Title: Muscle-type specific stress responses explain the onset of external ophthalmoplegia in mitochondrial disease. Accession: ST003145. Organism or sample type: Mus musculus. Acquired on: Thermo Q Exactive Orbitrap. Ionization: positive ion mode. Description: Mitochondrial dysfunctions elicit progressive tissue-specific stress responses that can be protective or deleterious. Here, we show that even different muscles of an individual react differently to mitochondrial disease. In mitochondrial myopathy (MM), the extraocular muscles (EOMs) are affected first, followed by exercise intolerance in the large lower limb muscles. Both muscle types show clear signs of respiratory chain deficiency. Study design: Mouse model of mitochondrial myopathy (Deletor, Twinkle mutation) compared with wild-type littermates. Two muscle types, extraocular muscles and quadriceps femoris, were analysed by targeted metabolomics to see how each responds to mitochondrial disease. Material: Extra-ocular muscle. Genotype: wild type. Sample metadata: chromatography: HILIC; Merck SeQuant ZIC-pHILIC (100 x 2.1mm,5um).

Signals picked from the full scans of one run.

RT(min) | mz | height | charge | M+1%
12.22 | 402.977 | 1.6e5 | - | -
12.22 | 524.874 | 1.6e5 | - | -
12.22 | 448.879 | 1.5e5 | - | -
12.22 | 368.939 | 1.5e5 | - | -
12.22 | 396.928 | 1.4e5 | - | -
12.24 | 382.865 | 1.4e6 | - | -
12.24 | 404.847 | 1.1e6 | - | -
12.24 | 346.889 | 1.0e6 | - | -
12.24 | 128.948 | 6.0e5 | - | -
12.24 | 426.829 | 4.6e5 | - | -
12.24 | 261.037 | 3.3e5 | - | -
12.24 | 430.871 | 2.8e5 | - | -
12.24 | 266.878 | 2.7e5 | - | -
12.24 | 466.847 | 2.3e5 | - | -
12.24 | 559.033 | 1.8e5 | - | -
12.24 | 550.830 | 1.8e5 | - | -
12.24 | 549.139 | 1.7e5 | - | -
12.24 | 510.880 | 1.7e5 | - | -
12.24 | 524.806 | 1.6e5 | - | -
12.24 | 647.116 | 1.6e5 | - | -
12.24 | 560.850 | 1.4e5 | - | -
12.24 | 474.903 | 1.3e5 | - | -
12.24 | 264.911 | 1.3e5 | - | -
12.26 | 328.852 | 1.2e6 | - | -
12.26 | 205.957 | 4.9e5 | - | -
12.26 | 514.854 | 4.2e5 | - | -
12.26 | 325.915 | 2.4e5 | - | -
12.26 | 452.921 | 1.7e5 | - | -
12.26 | 554.077 | 1.4e5 | - | -
12.26 | 611.139 | 1.2e5 | - | -
12.28 | 105.042 | 2.6e6 | - | -
12.28 | 427.095 | 1.3e6 | 1 | 13
12.28 | 226.930 | 8.4e5 | - | -
12.28 | 452.853 | 8.1e5 | - | -
12.28 | 412.835 | 4.3e5 | - | -
12.28 | 347.897 | 3.3e5 | - | -
12.28 | 164.923 | 2.7e5 | - | -
12.28 | 488.829 | 2.6e5 | - | -
12.28 | 448.811 | 2.3e5 | - | -
12.28 | 584.088 | 2.0e5 | - | -
